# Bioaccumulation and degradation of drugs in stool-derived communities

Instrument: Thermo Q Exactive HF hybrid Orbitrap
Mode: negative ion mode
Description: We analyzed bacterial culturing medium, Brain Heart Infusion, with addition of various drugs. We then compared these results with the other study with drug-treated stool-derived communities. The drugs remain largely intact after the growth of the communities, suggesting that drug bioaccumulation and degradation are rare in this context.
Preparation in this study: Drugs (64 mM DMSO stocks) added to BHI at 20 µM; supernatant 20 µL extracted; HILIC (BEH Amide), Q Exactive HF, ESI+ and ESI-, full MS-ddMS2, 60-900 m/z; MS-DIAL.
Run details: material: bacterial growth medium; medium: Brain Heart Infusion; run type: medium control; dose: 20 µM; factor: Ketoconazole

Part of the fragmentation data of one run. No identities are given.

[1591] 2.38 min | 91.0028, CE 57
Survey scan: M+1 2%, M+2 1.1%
peaks <- data.frame(masses = c(62.6582, 66.1099, 88.9596),
  heights = c(81, 74, 100))

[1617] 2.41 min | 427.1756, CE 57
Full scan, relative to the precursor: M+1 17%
peaks <- data.frame(masses = c(50.8314, 113.8068, 136.3620, 139.6606, 206.7501, 285.4749, 418.2925),
  heights = c(66, 56, 59, 53, 100, 68, 61))

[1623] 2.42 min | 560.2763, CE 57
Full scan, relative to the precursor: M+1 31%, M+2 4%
peaks <- data.frame(masses = c(226.0605, 358.7299, 516.2494, 560.2742),
  heights = c(24, 26, 51, 100))

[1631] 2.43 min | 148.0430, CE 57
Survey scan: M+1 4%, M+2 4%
peaks <- data.frame(masses = c(81.3544),
  heights = c(100))

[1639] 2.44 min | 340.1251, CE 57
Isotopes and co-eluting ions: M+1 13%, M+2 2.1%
peaks <- data.frame(masses = c(74.0237, 98.0238, 160.0603, 184.1097),
  heights = c(57, 26, 100, 25))

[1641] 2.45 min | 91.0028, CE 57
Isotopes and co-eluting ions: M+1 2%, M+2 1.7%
peaks <- data.frame(masses = c(55.7605, 68.2566, 71.0440, 75.2945),
  heights = c(93, 88, 91, 100))

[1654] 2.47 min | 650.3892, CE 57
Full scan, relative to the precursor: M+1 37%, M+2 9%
peaks <- data.frame(masses = c(180.1135, 184.9276, 250.0194, 263.7957, 650.3886),
  heights = c(21, 17, 17, 17, 100))

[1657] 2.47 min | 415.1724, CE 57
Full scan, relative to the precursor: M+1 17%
peaks <- data.frame(masses = c(93.7655, 235.1079, 285.5054, 413.1742),
  heights = c(80, 100, 94, 98))

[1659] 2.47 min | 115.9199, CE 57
peaks <- data.frame(masses = c(52.9884, 99.9249, 115.9199),
  heights = c(3, 80, 100))

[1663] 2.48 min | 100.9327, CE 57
peaks <- data.frame(masses = c(79.1066, 100.9328),
  heights = c(14, 100))

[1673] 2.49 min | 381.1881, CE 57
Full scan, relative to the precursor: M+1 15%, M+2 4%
peaks <- data.frame(masses = c(123.3518, 130.0865, 157.1344, 201.1240),
  heights = c(10, 11, 20, 100))

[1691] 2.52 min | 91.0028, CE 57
peaks <- data.frame(masses = c(65.5817, 70.8485, 78.5721),
  heights = c(86, 85, 100))

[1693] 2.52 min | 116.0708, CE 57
peaks <- data.frame(masses = c(99.9250, 116.0709),
  heights = c(100, 39))

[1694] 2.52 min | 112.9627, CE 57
peaks <- data.frame(masses = c(54.5617, 68.5395, 68.9947, 84.9900, 92.5814, 100.9573),
  heights = c(53, 57, 100, 60, 51, 57))

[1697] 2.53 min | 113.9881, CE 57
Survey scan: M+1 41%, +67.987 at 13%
peaks <- data.frame(masses = c(56.0139, 97.9306, 105.9884),
  heights = c(30, 100, 33))

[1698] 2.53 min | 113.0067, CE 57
peaks <- data.frame(masses = c(52.4140, 54.4238, 59.6933, 68.9947, 69.1332),
  heights = c(51, 52, 45, 100, 47))

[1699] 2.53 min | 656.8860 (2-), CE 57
peaks <- data.frame(masses = c(91.6383, 112.9846, 144.5197, 173.3041, 248.9614, 316.9467, 415.8860, 424.5065, 450.7375, 492.7183),
  heights = c(20, 100, 23, 20, 57, 41, 19, 23, 24, 21))

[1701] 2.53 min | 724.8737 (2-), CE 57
peaks <- data.frame(masses = c(112.6646, 112.9851, 181.2474, 260.6396, 282.1432, 316.9484, 328.3226, 359.8222, 1006.7435, 1044.5391),
  heights = c(25, 100, 27, 25, 29, 72, 32, 25, 28, 27))

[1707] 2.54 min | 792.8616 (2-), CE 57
peaks <- data.frame(masses = c(112.4876, 112.9849, 203.8264, 302.5480, 323.7420, 331.7171, 384.9354, 509.9928, 549.7310, 1100.8403),
  heights = c(59, 100, 61, 79, 58, 61, 82, 59, 69, 70))

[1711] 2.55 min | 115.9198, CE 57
peaks <- data.frame(masses = c(99.9249, 115.9199),
  heights = c(83, 100))

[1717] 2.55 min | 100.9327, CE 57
peaks <- data.frame(masses = c(99.9249, 100.9326),
  heights = c(100, 15))

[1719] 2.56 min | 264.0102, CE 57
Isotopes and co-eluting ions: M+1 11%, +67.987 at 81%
peaks <- data.frame(masses = c(128.0345, 149.8289, 196.0222, 204.6405),
  heights = c(100, 5, 49, 5))

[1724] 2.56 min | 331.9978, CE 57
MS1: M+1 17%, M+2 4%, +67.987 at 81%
peaks <- data.frame(masses = c(68.7222, 86.3134, 114.0262, 128.0345, 196.0222),
  heights = c(5, 6, 7, 100, 52))

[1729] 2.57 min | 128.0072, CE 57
peaks <- data.frame(masses = c(96.5981, 101.3751, 104.2872, 104.9351, 112.8381, 128.0101),
  heights = c(54, 48, 51, 69, 53, 100))

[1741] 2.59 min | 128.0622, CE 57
peaks <- data.frame(masses = c(76.0176, 82.0290, 90.1235, 115.1217),
  heights = c(55, 100, 50, 53))

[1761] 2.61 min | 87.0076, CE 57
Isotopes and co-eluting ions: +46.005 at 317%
peaks <- data.frame(masses = c(69.7578, 87.0077),
  heights = c(68, 100))

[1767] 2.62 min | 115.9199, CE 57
peaks <- data.frame(masses = c(99.9249, 104.9396, 115.9199),
  heights = c(70, 3, 100))

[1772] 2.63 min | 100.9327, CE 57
peaks <- data.frame(masses = c(60.9998, 100.9325),
  heights = c(20, 100))

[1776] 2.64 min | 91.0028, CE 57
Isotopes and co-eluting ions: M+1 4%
peaks <- data.frame(masses = c(52.9005, 55.2908, 60.4672, 67.4049, 68.7015, 87.3733),
  heights = c(76, 76, 100, 79, 81, 89))

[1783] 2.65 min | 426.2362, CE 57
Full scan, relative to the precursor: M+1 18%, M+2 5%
peaks <- data.frame(masses = c(87.0552, 112.9812, 113.0710, 169.9893, 180.1130, 237.2042, 426.2359),
  heights = c(9, 9, 22, 10, 24, 11, 100))

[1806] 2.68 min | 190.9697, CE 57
peaks <- data.frame(masses = c(57.0336, 85.0286, 87.0078, 111.0079, 129.0182, 173.0080),
  heights = c(5, 29, 46, 100, 6, 2))

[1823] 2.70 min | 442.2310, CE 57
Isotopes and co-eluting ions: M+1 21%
peaks <- data.frame(masses = c(91.1197, 95.0398, 99.9242, 112.0023, 113.0703, 120.0030, 180.1127, 186.8592, 442.2303),
  heights = c(10, 9, 9, 10, 12, 10, 24, 11, 100))

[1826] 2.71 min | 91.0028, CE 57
peaks <- data.frame(masses = c(50.2646, 56.6181, 59.4927, 59.6147, 68.0941, 77.1556),
  heights = c(76, 100, 90, 97, 75, 83))

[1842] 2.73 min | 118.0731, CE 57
peaks <- data.frame(masses = c(72.0082, 74.0238),
  heights = c(56, 100))

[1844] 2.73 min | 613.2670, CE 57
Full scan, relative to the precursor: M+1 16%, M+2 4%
peaks <- data.frame(masses = c(90.7684, 104.9336, 112.4488, 211.7950, 235.6374, 613.2689),
  heights = c(58, 68, 63, 63, 75, 100))

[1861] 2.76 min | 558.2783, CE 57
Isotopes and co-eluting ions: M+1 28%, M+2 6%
peaks <- data.frame(masses = c(129.9083, 171.0776, 508.7409, 514.2517, 558.2756),
  heights = c(14, 21, 17, 40, 100))

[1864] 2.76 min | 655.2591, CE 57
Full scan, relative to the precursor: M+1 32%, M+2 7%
peaks <- data.frame(masses = c(74.0355, 97.0501, 120.9053, 128.0347, 153.0663, 253.1075, 526.2119, 655.2559),
  heights = c(18, 13, 13, 24, 17, 17, 17, 100))

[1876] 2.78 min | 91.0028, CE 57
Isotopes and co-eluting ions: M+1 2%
peaks <- data.frame(masses = c(51.0264, 54.9990, 55.0533, 58.9143, 61.0674, 63.9824, 66.0830, 70.9768, 86.8666, 86.9535),
  heights = c(80, 86, 80, 91, 81, 84, 82, 100, 96, 93))

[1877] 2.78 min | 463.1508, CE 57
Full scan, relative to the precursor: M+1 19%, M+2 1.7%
peaks <- data.frame(masses = c(127.0500, 144.8460, 253.2066, 348.1238, 463.1493),
  heights = c(48, 24, 24, 33, 100))

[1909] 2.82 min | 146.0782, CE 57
peaks <- data.frame(masses = c(102.0552, 102.0758, 128.0344),
  heights = c(100, 2, 39))

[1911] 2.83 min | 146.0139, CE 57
peaks <- data.frame(masses = c(102.0346, 102.0552, 128.0345),
  heights = c(2, 100, 42))

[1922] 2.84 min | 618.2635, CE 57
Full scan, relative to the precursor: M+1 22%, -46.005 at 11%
peaks <- data.frame(masses = c(59.2433, 70.2193, 72.3959, 152.4824, 153.3180, 181.0484, 251.4591),
  heights = c(80, 72, 92, 80, 100, 82, 82))

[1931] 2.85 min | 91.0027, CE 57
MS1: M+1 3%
peaks <- data.frame(masses = c(57.8108, 59.1658, 59.4159, 67.5538, 69.9094, 74.6595, 76.2952),
  heights = c(80, 99, 100, 84, 84, 87, 96))

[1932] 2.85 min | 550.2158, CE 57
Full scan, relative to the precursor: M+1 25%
peaks <- data.frame(masses = c(221.0798, 465.2473, 501.2372, 550.2126),
  heights = c(100, 79, 69, 74))

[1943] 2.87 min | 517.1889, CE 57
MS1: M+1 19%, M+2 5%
peaks <- data.frame(masses = c(74.0240, 131.0455, 175.0722, 458.6995),
  heights = c(24, 63, 100, 26))

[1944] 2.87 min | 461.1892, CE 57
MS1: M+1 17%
peaks <- data.frame(masses = c(81.9374, 391.9941, 443.1739, 461.1889),
  heights = c(27, 30, 56, 100))

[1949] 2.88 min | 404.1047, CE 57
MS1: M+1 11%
peaks <- data.frame(masses = c(61.9875, 70.0557, 72.6395, 88.8206, 118.4633, 121.5490, 134.4702, 140.1832, 182.6491, 203.6947),
  heights = c(100, 5, 5, 5, 5, 5, 5, 5, 5, 5))

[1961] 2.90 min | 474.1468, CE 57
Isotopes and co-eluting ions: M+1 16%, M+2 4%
peaks <- data.frame(masses = c(88.0398, 115.0025, 132.0294, 242.7659),
  heights = c(13, 9, 100, 8))

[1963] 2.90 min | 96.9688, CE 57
peaks <- data.frame(masses = c(78.9582, 96.9688),
  heights = c(100, 11))

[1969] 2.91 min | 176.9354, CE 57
peaks <- data.frame(masses = c(78.9581, 158.9247, 176.9354),
  heights = c(100, 15, 13))

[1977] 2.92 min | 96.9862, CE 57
peaks <- data.frame(masses = c(78.9581),
  heights = c(100))

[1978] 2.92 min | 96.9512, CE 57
peaks <- data.frame(masses = c(78.9582),
  heights = c(100))

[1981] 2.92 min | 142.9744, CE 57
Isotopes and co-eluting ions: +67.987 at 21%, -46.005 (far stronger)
peaks <- data.frame(masses = c(71.4160, 83.5584, 91.0503),
  heights = c(74, 100, 76))

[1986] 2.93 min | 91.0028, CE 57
peaks <- data.frame(masses = c(53.7480, 79.6918, 86.5740),
  heights = c(87, 100, 90))

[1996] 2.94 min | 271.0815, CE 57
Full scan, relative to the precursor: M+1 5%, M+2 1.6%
peaks <- data.frame(masses = c(78.9582, 96.9687),
  heights = c(93, 100))

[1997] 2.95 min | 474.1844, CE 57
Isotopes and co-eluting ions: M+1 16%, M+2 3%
peaks <- data.frame(masses = c(52.9916, 128.0344, 456.1776, 474.1839),
  heights = c(29, 54, 35, 100))

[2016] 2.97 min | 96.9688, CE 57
peaks <- data.frame(masses = c(78.9582, 96.9688),
  heights = c(100, 12))

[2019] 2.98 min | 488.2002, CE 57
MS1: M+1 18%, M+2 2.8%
peaks <- data.frame(masses = c(139.0868, 167.0831, 409.9745, 470.1891, 488.2022),
  heights = c(16, 16, 15, 17, 100))

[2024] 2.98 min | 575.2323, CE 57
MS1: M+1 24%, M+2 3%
peaks <- data.frame(masses = c(56.0635, 75.8654, 76.5455, 90.6329, 196.4244, 230.4560, 347.3038, 557.2263),
  heights = c(75, 90, 92, 90, 100, 82, 100, 96))

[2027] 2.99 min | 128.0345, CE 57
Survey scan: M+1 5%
peaks <- data.frame(masses = c(119.0938, 128.0344),
  heights = c(10, 100))

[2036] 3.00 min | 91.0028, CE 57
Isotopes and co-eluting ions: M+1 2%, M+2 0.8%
peaks <- data.frame(masses = c(50.9913, 57.3273, 71.4580, 76.0247, 81.4671, 88.3887),
  heights = c(86, 98, 83, 84, 100, 89))

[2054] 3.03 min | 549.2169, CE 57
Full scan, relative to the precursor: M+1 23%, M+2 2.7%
peaks <- data.frame(masses = c(53.9452, 85.9606, 502.3838, 549.2184),
  heights = c(77, 58, 66, 100))

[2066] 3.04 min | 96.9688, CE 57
peaks <- data.frame(masses = c(78.9581, 96.9689),
  heights = c(100, 12))

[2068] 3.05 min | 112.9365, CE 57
peaks <- data.frame(masses = c(68.9948, 79.9564, 112.9364),
  heights = c(81, 42, 100))

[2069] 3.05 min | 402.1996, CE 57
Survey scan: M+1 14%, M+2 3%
peaks <- data.frame(masses = c(59.9254, 127.0505, 128.0351, 165.1297, 402.1977),
  heights = c(29, 52, 48, 39, 100))

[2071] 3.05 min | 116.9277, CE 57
peaks <- data.frame(masses = c(69.9577, 73.0284, 99.9249, 116.9277),
  heights = c(4, 6, 71, 100))

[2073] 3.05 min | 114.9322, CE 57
peaks <- data.frame(masses = c(79.9565, 81.9522, 97.9305, 114.9323),
  heights = c(22, 17, 4, 100))

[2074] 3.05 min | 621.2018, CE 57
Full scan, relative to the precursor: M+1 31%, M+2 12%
peaks <- data.frame(masses = c(72.9259, 87.0230, 214.1687, 504.6046),
  heights = c(83, 85, 96, 100))

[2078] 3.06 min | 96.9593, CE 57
peaks <- data.frame(masses = c(78.9581, 79.9565, 96.9592),
  heights = c(52, 20, 100))

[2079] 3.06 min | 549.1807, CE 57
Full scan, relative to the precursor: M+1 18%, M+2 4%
peaks <- data.frame(masses = c(66.8168, 76.8202, 145.6071, 167.2339, 237.6123, 454.3848),
  heights = c(100, 80, 86, 85, 86, 88))

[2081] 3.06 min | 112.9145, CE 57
peaks <- data.frame(masses = c(63.9613, 68.9949, 79.9565),
  heights = c(5, 18, 100))

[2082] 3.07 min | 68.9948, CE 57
peaks <- data.frame(masses = c(50.7017, 58.4289, 61.3051, 68.9948),
  heights = c(8, 7, 8, 100))

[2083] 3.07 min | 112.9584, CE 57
peaks <- data.frame(masses = c(63.9615, 68.9948, 79.9564, 112.9572),
  heights = c(4, 20, 100, 6))

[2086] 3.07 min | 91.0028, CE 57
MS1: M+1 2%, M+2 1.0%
peaks <- data.frame(masses = c(64.7809, 67.9532),
  heights = c(92, 100))

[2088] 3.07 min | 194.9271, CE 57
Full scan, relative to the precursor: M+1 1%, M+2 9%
peaks <- data.frame(masses = c(79.9564, 96.9592),
  heights = c(7, 100))

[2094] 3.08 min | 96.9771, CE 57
peaks <- data.frame(masses = c(78.9581, 79.9565),
  heights = c(16, 100))

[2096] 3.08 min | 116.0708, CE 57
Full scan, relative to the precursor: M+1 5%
peaks <- data.frame(masses = c(99.9249, 116.0709),
  heights = c(68, 100))

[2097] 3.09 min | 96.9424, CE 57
peaks <- data.frame(masses = c(78.9581, 79.9564),
  heights = c(16, 100))

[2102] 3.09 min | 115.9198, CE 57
peaks <- data.frame(masses = c(99.1076, 99.9249, 115.9199),
  heights = c(21, 82, 100))

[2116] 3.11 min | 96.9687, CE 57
peaks <- data.frame(masses = c(78.9581, 79.9564),
  heights = c(100, 67))

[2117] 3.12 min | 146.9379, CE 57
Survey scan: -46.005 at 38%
peaks <- data.frame(masses = c(54.9377, 87.0075, 87.9244, 102.9481),
  heights = c(39, 76, 100, 100))

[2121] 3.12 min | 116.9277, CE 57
peaks <- data.frame(masses = c(71.0949, 73.0284, 99.9249, 116.9276),
  heights = c(5, 7, 86, 100))

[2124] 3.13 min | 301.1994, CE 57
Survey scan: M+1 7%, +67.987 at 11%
peaks <- data.frame(masses = c(70.0874, 79.0160, 87.0628, 172.8400, 256.9651, 284.1648, 301.1996),
  heights = c(18, 20, 23, 22, 21, 20, 100))

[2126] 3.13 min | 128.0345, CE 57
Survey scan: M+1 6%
peaks <- data.frame(masses = c(62.6144, 128.0346),
  heights = c(10, 100))

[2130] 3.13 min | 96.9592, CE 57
peaks <- data.frame(masses = c(78.9582, 79.9564, 96.9592),
  heights = c(100, 20, 94))

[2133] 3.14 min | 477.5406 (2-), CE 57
peaks <- data.frame(masses = c(72.8307, 78.9582, 80.7305, 103.2843, 111.0193, 113.1245, 152.1520, 159.0003, 401.9156, 494.9702),
  heights = c(38, 100, 30, 33, 78, 36, 36, 39, 33, 33))

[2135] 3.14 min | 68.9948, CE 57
peaks <- data.frame(masses = c(68.9948),
  heights = c(100))

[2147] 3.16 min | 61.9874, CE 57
peaks <- data.frame(masses = c(61.9874),
  heights = c(100))

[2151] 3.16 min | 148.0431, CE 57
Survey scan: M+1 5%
peaks <- data.frame(masses = c(53.9189, 104.2905, 104.9323, 118.4624),
  heights = c(77, 92, 98, 100))

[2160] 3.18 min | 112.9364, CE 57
peaks <- data.frame(masses = c(68.9949, 79.9563, 112.9362),
  heights = c(100, 2, 6))

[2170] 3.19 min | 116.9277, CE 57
peaks <- data.frame(masses = c(66.9946, 73.0280, 99.9249, 116.9277),
  heights = c(5, 9, 76, 100))

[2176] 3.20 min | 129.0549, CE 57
peaks <- data.frame(masses = c(50.1609, 56.3311, 64.0244, 67.5250, 80.5718),
  heights = c(100, 99, 94, 93, 97))

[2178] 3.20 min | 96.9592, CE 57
peaks <- data.frame(masses = c(78.9582, 79.9564, 96.9593),
  heights = c(100, 4, 26))

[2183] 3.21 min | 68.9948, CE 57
peaks <- data.frame(masses = c(60.7384, 68.9949),
  heights = c(6, 100))

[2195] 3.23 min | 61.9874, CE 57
peaks <- data.frame(masses = c(61.9874),
  heights = c(100))

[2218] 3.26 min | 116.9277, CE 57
peaks <- data.frame(masses = c(64.0322, 73.0285, 99.0074, 99.9249, 116.9277),
  heights = c(3, 8, 3, 72, 100))

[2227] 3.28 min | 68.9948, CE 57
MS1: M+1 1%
peaks <- data.frame(masses = c(51.2848, 57.7095, 60.3056, 68.9949),
  heights = c(5, 5, 5, 100))

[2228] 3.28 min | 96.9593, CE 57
peaks <- data.frame(masses = c(78.9582, 79.9564, 96.9593),
  heights = c(100, 3, 13))

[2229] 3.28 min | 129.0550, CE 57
peaks <- data.frame(masses = c(68.9301, 70.7072, 90.1541, 106.5092),
  heights = c(91, 94, 85, 100))

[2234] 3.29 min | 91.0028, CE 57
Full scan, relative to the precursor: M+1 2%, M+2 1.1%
peaks <- data.frame(masses = c(56.2774, 59.3845, 60.3245, 65.5528, 65.6982, 65.8412, 70.4035, 74.1440, 82.5337),
  heights = c(87, 83, 84, 96, 82, 82, 79, 76, 100))

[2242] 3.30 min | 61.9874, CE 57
peaks <- data.frame(masses = c(61.9383, 61.9874),
  heights = c(2, 100))

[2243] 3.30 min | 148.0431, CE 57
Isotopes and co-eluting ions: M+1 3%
peaks <- data.frame(masses = c(73.1189, 77.7649, 83.0700, 85.8850, 107.9578),
  heights = c(86, 91, 100, 95, 99))

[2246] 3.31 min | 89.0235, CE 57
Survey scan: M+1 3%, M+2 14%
peaks <- data.frame(masses = c(59.5148, 89.0234),
  heights = c(33, 100))

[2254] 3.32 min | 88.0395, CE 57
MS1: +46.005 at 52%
peaks <- data.frame(masses = c(56.9497, 59.6711, 63.4569, 73.6460, 77.7916, 88.0392),
  heights = c(56, 55, 53, 55, 58, 100))

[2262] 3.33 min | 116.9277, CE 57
peaks <- data.frame(masses = c(73.0285, 85.9225, 99.9249, 116.9276),
  heights = c(8, 3, 63, 100))

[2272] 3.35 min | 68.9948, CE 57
peaks <- data.frame(masses = c(68.9949),
  heights = c(100))

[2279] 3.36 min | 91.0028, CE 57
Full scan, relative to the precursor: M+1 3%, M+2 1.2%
peaks <- data.frame(masses = c(63.0537, 68.0125, 78.5448),
  heights = c(99, 100, 91))

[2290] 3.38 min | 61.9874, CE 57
peaks <- data.frame(masses = c(50.7359, 51.8071, 61.9874),
  heights = c(2, 2, 100))

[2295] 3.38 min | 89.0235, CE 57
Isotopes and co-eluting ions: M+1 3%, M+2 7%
peaks <- data.frame(masses = c(53.4047, 66.2598, 85.0204, 89.0231),
  heights = c(24, 22, 25, 100))

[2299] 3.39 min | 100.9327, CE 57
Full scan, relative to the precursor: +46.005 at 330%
peaks <- data.frame(masses = c(72.8192, 81.7494, 88.4236, 96.9622),
  heights = c(92, 90, 82, 100))

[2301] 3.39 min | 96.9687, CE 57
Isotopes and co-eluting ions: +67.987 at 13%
peaks <- data.frame(masses = c(78.9582, 96.9686),
  heights = c(100, 9))

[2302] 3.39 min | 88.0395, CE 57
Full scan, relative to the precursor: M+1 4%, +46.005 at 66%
peaks <- data.frame(masses = c(75.8190, 88.0395),
  heights = c(44, 100))

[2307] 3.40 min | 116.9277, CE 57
peaks <- data.frame(masses = c(73.0283, 84.0076, 99.9249, 116.9277),
  heights = c(5, 3, 71, 100))

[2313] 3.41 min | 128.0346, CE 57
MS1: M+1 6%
peaks <- data.frame(masses = c(54.0227, 62.8122, 80.6708, 88.7496, 110.6259, 128.0343),
  heights = c(11, 11, 12, 14, 11, 100))

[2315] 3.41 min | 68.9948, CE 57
peaks <- data.frame(masses = c(51.4807, 51.9959, 53.3160, 57.7166, 68.9948),
  heights = c(5, 4, 4, 4, 100))

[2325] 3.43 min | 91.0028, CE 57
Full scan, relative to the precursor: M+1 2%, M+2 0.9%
peaks <- data.frame(masses = c(50.0113, 51.0539, 54.9745, 57.0802, 58.0851, 60.9598, 72.0444, 75.1055, 80.0774, 86.1214),
  heights = c(88, 84, 83, 79, 79, 80, 100, 90, 78, 77))

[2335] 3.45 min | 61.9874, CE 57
peaks <- data.frame(masses = c(52.6937, 56.5377, 57.2791, 59.8218, 61.9874),
  heights = c(2, 2, 2, 2, 100))

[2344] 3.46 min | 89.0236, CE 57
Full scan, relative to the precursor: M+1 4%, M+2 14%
peaks <- data.frame(masses = c(61.9136, 64.8488, 89.0234),
  heights = c(30, 29, 100))
